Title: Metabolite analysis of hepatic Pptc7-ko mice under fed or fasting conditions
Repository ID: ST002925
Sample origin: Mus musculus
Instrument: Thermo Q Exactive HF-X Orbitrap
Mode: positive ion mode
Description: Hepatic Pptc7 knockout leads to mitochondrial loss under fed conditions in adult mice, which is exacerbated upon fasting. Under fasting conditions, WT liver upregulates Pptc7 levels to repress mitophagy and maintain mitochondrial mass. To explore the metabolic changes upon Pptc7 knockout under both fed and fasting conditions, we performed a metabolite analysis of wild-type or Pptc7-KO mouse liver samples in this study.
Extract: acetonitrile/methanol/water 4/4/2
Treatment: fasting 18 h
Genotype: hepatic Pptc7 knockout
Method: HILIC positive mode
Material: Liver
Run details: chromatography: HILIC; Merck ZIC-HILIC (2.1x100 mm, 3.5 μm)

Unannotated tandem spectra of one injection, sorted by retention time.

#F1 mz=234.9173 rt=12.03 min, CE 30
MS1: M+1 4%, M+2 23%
over 20%:
136.9403

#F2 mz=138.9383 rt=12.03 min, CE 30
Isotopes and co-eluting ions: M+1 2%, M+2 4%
over 20%:
53.8797 62.6200 66.0781 67.7810 70.4277 75.4051 87.8440 102.7113 116.9137 119.5656

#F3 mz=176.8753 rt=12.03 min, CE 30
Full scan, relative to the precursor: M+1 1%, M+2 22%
over 20%:
176.8755
up to 5%:
177.0257

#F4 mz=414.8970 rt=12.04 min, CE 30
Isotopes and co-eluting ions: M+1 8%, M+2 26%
over 20%:
136.9403
5 to 20%:
218.9433

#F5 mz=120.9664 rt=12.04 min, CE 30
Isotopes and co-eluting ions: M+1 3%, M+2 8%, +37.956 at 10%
over 20%:
51.6708 51.8363 62.0687 68.3275 77.5185 83.2847 85.8977 99.4390 107.2913 110.0225

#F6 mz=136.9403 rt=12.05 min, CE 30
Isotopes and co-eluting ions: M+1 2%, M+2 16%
over 20%:
52.3914 77.5225 86.6804 101.5835 120.2718

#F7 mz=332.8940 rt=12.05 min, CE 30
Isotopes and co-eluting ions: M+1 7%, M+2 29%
over 20%:
136.9404

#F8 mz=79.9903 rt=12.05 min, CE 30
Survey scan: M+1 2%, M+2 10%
over 20%:
55.7730 57.4456 58.4827 60.4158 77.5227

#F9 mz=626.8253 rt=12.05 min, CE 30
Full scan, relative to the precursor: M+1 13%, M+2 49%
over 20%:
136.9404 234.9173

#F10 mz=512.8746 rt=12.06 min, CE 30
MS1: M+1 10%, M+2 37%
over 20%:
136.9404
5 to 20%:
218.9434 234.9173

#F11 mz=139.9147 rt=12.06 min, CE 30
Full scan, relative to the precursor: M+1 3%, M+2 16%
over 20%:
51.3272 52.1875 59.0971 59.4906 62.1669 63.9014 76.4584 90.0673 93.5981 98.9757

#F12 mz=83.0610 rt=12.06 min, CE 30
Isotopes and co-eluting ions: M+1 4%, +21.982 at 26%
over 20%:
83.0610
5 to 20%:
56.0502
up to 5%:
50.8240 53.0441 57.2138 62.4150 66.3394 79.7457

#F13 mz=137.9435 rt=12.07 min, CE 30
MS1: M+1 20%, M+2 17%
over 20%:
53.3884 53.4501 83.3923 116.5270 132.8526 135.5424

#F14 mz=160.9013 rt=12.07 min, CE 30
over 20%:
160.9015

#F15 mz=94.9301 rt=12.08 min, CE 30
over 20%:
94.9301
up to 5%:
60.2962 77.3121 81.1776

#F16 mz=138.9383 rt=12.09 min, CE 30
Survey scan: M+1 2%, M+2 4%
over 20%:
53.5523 57.1895 58.2764 81.5071 87.5599 88.3839 95.5176 107.2925 116.2680

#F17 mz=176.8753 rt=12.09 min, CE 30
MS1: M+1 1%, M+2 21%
over 20%:
176.8754
up to 5%:
94.9301

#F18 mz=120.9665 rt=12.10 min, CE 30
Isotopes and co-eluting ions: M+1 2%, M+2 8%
over 20%:
64.0647 78.6103 79.0960 81.2580 81.4613 87.8855 91.6017

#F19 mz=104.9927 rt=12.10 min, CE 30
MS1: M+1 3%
over 20%:
60.0815 61.0848 85.8963

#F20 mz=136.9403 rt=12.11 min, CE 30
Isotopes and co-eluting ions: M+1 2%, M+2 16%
over 20%:
54.6545 56.7018 71.7752 82.6860 87.1648 99.6612 107.1780 113.4872 128.2982 129.8530

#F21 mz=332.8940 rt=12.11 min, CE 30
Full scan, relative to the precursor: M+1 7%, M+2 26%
over 20%:
136.9404

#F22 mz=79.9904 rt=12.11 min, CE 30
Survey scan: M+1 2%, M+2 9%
over 20%:
51.4103 75.6087

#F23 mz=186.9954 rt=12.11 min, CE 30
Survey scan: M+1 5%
over 20%:
104.9928

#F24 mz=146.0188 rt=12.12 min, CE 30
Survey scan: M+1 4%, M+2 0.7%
over 20%:
54.9544 91.1755 117.0387

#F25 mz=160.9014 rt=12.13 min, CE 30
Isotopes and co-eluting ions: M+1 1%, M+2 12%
over 20%:
160.9014
up to 5%:
78.9563

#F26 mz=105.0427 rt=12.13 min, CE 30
over 20%:
60.0815 64.9866 85.8921

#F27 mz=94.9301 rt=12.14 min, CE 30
over 20%:
94.9301
up to 5%:
86.0537

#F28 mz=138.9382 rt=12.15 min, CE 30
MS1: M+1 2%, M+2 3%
over 20%:
53.8954 53.9291 64.0814

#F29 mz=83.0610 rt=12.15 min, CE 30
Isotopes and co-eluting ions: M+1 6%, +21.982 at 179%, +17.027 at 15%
over 20%:
83.0610
up to 5%:
54.0345 55.0298 55.0549 56.0502 78.0632

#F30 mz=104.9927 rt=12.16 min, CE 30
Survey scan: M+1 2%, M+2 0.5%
over 20%:
51.6913 52.4294 61.7785 62.2585 62.3076 63.9084 81.5765

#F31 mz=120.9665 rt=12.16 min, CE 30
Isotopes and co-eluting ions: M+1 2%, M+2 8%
over 20%:
50.6066 58.6499 72.7285 88.6180 94.9730 112.6286

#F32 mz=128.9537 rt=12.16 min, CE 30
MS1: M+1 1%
over 20%:
128.9537
5 to 20%:
62.9824
up to 5%:
83.0609

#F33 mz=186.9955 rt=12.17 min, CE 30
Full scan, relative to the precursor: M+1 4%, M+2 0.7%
over 20%:
104.9928

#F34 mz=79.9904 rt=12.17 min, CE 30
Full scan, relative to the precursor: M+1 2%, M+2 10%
over 20%:
51.7938 54.9209 55.1507 56.4059 57.6662 58.1826 60.6703 61.6730 66.1136 68.6702

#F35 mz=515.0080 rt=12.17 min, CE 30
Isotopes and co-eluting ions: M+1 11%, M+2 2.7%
over 20%:
104.9927 186.9955 268.9984

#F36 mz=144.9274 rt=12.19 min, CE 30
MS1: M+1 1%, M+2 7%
over 20%:
144.9275
5 to 20%:
83.8892 127.9971
up to 5%:
54.8993 79.0707

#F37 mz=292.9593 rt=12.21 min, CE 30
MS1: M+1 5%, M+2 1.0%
over 20%:
128.9538

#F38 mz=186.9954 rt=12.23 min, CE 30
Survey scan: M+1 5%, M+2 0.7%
over 20%:
104.9927

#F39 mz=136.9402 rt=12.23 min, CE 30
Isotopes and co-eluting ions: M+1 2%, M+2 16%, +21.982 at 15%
over 20%:
51.2022 53.3553 55.8580 56.8288 61.1748 64.8538 73.4967 79.8119

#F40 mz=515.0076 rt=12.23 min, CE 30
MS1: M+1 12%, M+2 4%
over 20%:
104.9927 186.9954 268.9983

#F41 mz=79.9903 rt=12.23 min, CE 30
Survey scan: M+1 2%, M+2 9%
over 20%:
51.8851 53.0392 54.8891 68.2593 70.3082 70.3650 70.8887 72.3945 74.8448

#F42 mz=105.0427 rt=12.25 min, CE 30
over 20%:
59.0750 64.6771 68.9054 70.8356

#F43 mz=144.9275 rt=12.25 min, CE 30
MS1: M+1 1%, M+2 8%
over 20%:
144.9274
up to 5%:
56.7835 64.6717 66.2317 68.4825 77.9392 82.4684 97.7795 119.9890 123.2662

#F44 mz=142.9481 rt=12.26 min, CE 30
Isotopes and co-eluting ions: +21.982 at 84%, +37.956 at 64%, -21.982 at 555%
over 20%:
124.9377 142.9480
5 to 20%:
81.7754 84.6425 105.2331 107.4670

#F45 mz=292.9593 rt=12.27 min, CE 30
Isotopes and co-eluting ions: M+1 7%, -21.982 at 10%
over 20%:
128.9537

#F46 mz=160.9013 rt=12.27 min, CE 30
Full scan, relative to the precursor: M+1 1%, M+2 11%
over 20%:
160.9014
5 to 20%:
78.9563

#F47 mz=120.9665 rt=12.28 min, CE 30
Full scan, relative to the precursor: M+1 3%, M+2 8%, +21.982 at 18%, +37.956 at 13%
over 20%:
53.9239 59.8873 117.0794

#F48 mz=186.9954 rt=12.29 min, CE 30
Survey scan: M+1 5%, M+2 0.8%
over 20%:
104.9928

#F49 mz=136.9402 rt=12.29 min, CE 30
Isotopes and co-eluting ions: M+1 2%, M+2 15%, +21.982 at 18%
over 20%:
50.2136 50.9718 53.8046 70.6135 78.2270 101.3334 114.7461

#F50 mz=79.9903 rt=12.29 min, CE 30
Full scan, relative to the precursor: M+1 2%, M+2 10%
over 20%:
53.0393

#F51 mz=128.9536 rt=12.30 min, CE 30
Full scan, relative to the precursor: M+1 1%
over 20%:
128.9537
5 to 20%:
62.9825
up to 5%:
83.0607 111.0919

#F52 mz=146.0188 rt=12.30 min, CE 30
over 20%:
60.0815 87.0447
5 to 20%:
107.0363

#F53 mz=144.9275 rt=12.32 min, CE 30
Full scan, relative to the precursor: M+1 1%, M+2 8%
over 20%:
144.9274
5 to 20%:
123.0486
up to 5%:
51.9190 134.0196

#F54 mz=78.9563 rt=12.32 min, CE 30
over 20%:
78.9563
5 to 20%:
63.9984
up to 5%:
55.6498 58.7314 58.9096

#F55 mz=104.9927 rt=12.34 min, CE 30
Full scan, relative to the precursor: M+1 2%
over 20%:
60.0815 61.0849 85.8992

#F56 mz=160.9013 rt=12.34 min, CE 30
over 20%:
160.9014
up to 5%:
78.9562 102.0637

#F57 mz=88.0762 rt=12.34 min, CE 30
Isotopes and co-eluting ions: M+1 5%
over 20%:
70.0657 88.0762
5 to 20%:
59.0498 65.9289

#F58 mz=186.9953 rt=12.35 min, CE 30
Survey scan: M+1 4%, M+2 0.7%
over 20%:
104.9927

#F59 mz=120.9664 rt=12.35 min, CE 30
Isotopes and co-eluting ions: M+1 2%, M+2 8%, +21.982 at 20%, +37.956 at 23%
over 20%:
57.5590 58.3636 68.6033 69.4279 71.5394 90.9523 98.7246

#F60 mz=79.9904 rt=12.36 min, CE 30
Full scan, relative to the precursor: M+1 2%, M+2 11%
over 20%:
53.0393 54.9316

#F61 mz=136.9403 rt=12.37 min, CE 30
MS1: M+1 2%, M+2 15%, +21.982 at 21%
over 20%:
85.8956

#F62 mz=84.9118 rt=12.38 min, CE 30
over 20%:
84.9119

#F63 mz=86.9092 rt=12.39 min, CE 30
over 20%:
86.9093

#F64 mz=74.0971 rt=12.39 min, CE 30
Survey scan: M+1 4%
over 20%:
74.0971
5 to 20%:
56.0502 57.0342
up to 5%:
57.0454 58.0659 70.0658

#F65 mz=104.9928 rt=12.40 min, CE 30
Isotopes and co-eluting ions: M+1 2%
over 20%:
60.0815 61.0849 79.0410 91.9415

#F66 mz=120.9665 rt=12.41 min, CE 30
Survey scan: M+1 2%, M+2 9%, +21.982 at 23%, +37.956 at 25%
over 20%:
89.9328

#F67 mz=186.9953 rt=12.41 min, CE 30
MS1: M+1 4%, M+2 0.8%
over 20%:
104.9927

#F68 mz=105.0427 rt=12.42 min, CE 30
over 20%:
59.0692 60.0768 60.0815 61.0848 61.9889

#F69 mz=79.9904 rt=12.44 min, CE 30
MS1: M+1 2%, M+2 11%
over 20%:
53.0393

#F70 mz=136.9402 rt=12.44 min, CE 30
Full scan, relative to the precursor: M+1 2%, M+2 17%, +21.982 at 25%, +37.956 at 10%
over 20%:
94.0657 116.0083

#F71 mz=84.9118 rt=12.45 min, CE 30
over 20%:
84.9119

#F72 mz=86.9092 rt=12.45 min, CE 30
over 20%:
86.9093

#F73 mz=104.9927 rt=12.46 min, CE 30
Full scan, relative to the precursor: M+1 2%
over 20%:
60.0814 61.0848 80.9198
5 to 20%:
52.9864

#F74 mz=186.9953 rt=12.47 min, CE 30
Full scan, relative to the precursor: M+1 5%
over 20%:
104.9928

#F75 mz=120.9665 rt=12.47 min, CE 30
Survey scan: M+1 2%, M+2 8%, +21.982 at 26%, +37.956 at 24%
over 20%:
68.0412 107.0081

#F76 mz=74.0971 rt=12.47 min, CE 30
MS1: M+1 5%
over 20%:
74.0971
5 to 20%:
56.0502 57.0342
up to 5%:
57.0454 70.0658

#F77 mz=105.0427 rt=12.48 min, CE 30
over 20%:
60.0815 61.0785 61.0848 65.9366

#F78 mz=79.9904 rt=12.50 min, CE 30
over 20%:
53.0393

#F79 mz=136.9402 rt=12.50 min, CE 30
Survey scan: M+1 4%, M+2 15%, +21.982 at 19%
over 20%:
78.1057 85.8957

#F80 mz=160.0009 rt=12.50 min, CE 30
over 20%:
60.0815 101.0602
5 to 20%:
55.0550 83.0498

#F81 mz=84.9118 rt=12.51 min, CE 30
over 20%:
84.9119

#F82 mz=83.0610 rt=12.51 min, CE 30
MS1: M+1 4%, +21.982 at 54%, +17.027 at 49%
over 20%:
83.0610
up to 5%:
54.0345 55.0298 55.0549 56.0502

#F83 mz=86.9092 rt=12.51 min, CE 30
over 20%:
86.9093

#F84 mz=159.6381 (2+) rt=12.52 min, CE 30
over 20%:
60.0815 101.0602
5 to 20%:
55.0550 83.0498

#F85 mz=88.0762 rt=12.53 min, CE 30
over 20%:
70.0658 88.0762
5 to 20%:
59.0498 85.9622

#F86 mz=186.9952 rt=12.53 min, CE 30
over 20%:
104.9928

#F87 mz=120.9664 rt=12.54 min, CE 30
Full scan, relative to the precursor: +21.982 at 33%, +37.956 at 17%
over 20%:
62.9087 65.1240 74.7645 78.5274 83.1989 97.4206

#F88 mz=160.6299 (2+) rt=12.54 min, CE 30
over 20%:
60.0815 101.0602
5 to 20%:
55.0550 83.0498 102.0635

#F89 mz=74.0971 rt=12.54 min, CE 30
over 20%:
56.0503 74.0972
5 to 20%:
57.0343
up to 5%:
57.0455 58.0659 70.0658

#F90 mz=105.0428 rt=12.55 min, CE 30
over 20%:
60.0814 61.0848 86.9093 96.9032

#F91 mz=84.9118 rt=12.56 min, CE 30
over 20%:
84.9119

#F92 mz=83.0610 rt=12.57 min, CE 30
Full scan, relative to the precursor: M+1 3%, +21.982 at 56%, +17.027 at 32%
over 20%:
83.0610
up to 5%:
54.0346 55.0298 55.0550 56.0502

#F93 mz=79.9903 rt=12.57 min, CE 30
over 20%:
51.9260 53.0393 59.0095

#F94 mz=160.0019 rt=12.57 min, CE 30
over 20%:
60.0815 101.0602
5 to 20%:
55.0549 83.0497

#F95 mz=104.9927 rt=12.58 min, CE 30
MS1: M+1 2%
over 20%:
60.0816 61.0849 96.0966

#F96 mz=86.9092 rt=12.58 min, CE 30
over 20%:
86.9093

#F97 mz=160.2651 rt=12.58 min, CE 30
over 20%:
60.0815 101.0602
5 to 20%:
55.0550 83.0498

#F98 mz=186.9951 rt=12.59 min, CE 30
over 20%:
104.9928

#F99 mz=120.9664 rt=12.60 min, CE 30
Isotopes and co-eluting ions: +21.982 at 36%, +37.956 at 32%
over 20%:
99.0766

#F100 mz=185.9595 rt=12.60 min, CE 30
over 20%:
84.9118 88.0763 185.9599
5 to 20%:
144.9275 151.0752

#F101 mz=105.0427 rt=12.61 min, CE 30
over 20%:
60.0815 60.9708 61.0849 80.0461 97.9746

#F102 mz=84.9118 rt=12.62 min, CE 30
over 20%:
84.9119
up to 5%:
84.9627

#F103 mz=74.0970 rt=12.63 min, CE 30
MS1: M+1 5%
over 20%:
74.0971
5 to 20%:
56.0502 57.0342
up to 5%:
57.0454 58.0658 59.0736 70.0657

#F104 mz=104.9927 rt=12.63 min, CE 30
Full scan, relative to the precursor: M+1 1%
over 20%:
55.8043 60.0814 61.0848
5 to 20%:
70.2860

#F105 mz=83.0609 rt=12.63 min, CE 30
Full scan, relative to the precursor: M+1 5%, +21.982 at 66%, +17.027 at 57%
over 20%:
83.0610
up to 5%:
54.0346 55.0298 55.0549 56.0502

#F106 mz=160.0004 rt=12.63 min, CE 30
over 20%:
60.0815 101.0602
5 to 20%:
55.0550 83.0497

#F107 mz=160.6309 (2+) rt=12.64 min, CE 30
over 20%:
60.0815 101.0602
5 to 20%:
55.0549 83.0497 102.0635

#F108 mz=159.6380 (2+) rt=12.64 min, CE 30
over 20%:
60.0815 101.0602
5 to 20%:
55.0550 83.0497

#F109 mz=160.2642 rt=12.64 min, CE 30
over 20%:
60.0815 101.0602
5 to 20%:
55.0549 83.0497

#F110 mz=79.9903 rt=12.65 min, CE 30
over 20%:
53.0393

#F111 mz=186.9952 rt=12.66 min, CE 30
over 20%:
104.9927

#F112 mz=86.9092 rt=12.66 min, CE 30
over 20%:
86.9093

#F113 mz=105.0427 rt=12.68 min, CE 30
over 20%:
59.0692 60.0815 61.0848

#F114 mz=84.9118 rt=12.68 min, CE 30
over 20%:
84.9119

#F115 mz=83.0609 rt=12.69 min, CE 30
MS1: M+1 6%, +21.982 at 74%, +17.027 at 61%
over 20%:
83.0610
5 to 20%:
56.0502
up to 5%:
54.0345 55.0298 55.0550

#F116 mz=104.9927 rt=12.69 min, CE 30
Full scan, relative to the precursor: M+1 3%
over 20%:
57.9325 60.0815 61.0783 61.0849

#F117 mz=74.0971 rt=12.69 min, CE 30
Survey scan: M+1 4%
over 20%:
74.0971
5 to 20%:
56.0502 57.0342
up to 5%:
57.0454 70.0658

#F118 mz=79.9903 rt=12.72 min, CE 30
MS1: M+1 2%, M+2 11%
over 20%:
53.0393 56.9114 58.0434 66.0189
